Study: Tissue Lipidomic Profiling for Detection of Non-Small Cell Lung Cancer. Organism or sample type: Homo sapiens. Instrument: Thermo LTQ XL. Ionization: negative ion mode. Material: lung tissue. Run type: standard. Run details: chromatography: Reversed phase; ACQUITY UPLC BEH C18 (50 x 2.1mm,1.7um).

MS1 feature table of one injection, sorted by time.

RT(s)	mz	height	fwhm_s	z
12	335.0154	1.5e4	8	-
16	291.0341	1.7e4	13	-
18	139.0390	1.8e4	13	-
18	198.0304	1.6e4	15	-
20	214.9986	3.4e4	24	-
20	258.9517	2.4e4	15	-
20	220.0624	1.9e4	24	-
22	187.0507	1.9e4	15	-
22	205.0251	1.9e4	13	-
24	226.0368	2.0e4	17	-
27	253.0932	2.1e4	21	-
29	121.9429	4.1e4	15	-
29	366.9407	2.8e4	21	-
29	130.0499	2.5e4	28	-
31	201.1128	3.7e4	24	-
31	135.0441	3.1e4	28	-
31	166.0502	3.1e4	19	-
31	215.1286	2.7e4	13	-
31	170.0464	2.1e4	8	-
33	341.1798	4.9e4	15	-
33	256.1920	4.4e4	17	-
33	290.0398	2.4e4	15	-
33	223.0457	1.9e4	21	-
35	521.0951	3.9e4	13	-
35	313.2388	3.8e4	38	-
37	285.2076	5.2e4	24	-
37	143.0352	3.6e4	30	-
37	193.0294	3.0e4	10	-
39	160.8919	2.5e4	10	-
39	295.0256	2.3e4	15	-
42	134.8936	5.3e4	9	-
42	319.1952	4.0e4	15	-
42	271.0076	3.8e4	13	-
42	299.0021	3.5e4	13	-
42	280.9975	2.9e4	26	-
42	392.9304	2.8e4	11	-
44	143.0348	4.1e4	32	-
44	296.9479	3.6e4	9	-
46	200.0462	2.8e4	107	-
48	393.1723	5.4e4	10	-
48	170.0716	2.0e4	34	-
50	152.0637	5.6e4	14	-
50	181.0610	5.5e4	18	-
50	464.2272	5.0e4	8	-
50	279.0098	4.9e4	8	-
50	225.9086	4.8e4	14	-
50	210.0778	4.6e4	27	-
50	369.1216	3.9e4	11	-
50	378.1573	3.7e4	8	-
50	227.9065	3.6e4	19	-
50	191.0456	3.6e4	40	-
50	439.0771	3.5e4	24	-
50	159.0556	3.5e4	128	-
50	146.9224	3.3e4	17	-
50	323.0603	3.1e4	11	-
50	227.0573	2.8e4	27	-
50	239.1290	2.7e4	14	-
50	135.0302	2.6e4	29	-
50	213.0776	2.5e4	77	-
50	127.0386	2.5e4	41	-
50	291.0341	2.4e4	27	-
52	384.9358	5.6e4	12	-
52	362.9414	5.1e4	20	-
52	153.0296	4.8e4	23	-
52	119.0338	4.6e4	19	-
52	482.2323	4.3e4	8	-
52	372.9022	3.8e4	16	-
52	423.3277	3.8e4	10	-
52	212.0463	3.5e4	24	-
52	160.0144	3.5e4	33	-
52	534.9229	3.3e4	18	-
52	175.8277	3.2e4	21	-
52	148.0143	3.1e4	24	-
52	327.0714	3.1e4	11	-
52	205.0251	3.0e4	43	-
52	185.9682	2.9e4	55	-
52	198.0667	2.9e4	32	-
52	175.0507	2.9e4	27	-
52	289.9370	2.8e4	33	-
52	239.0588	2.7e4	30	-
52	307.1457	2.3e4	47	-
53	176.0458	5.9e4	18	-
53	648.9151	5.5e4	20	-
53	138.8591	4.9e4	13	-
53	125.8991	3.9e4	23	-
53	178.0615	3.3e4	12	-
53	190.0617	3.0e4	35	-
53	124.9981	2.4e4	53	-
53	135.9699	2.4e4	90	-
55	190.9280	5.6e4	15	-
55	700.9088	4.1e4	15	-
55	201.1129	3.0e4	157	-
55	226.9659	2.8e4	27	-
55	145.0860	2.4e4	19	-
55	200.0573	2.2e4	21	-
55	139.0503	2.2e4	28	-
57	447.0657	4.3e4	8	-
57	269.2126	2.3e4	55	-
57	198.0306	1.9e4	21	-
59	425.2586	4.6e4	8	-
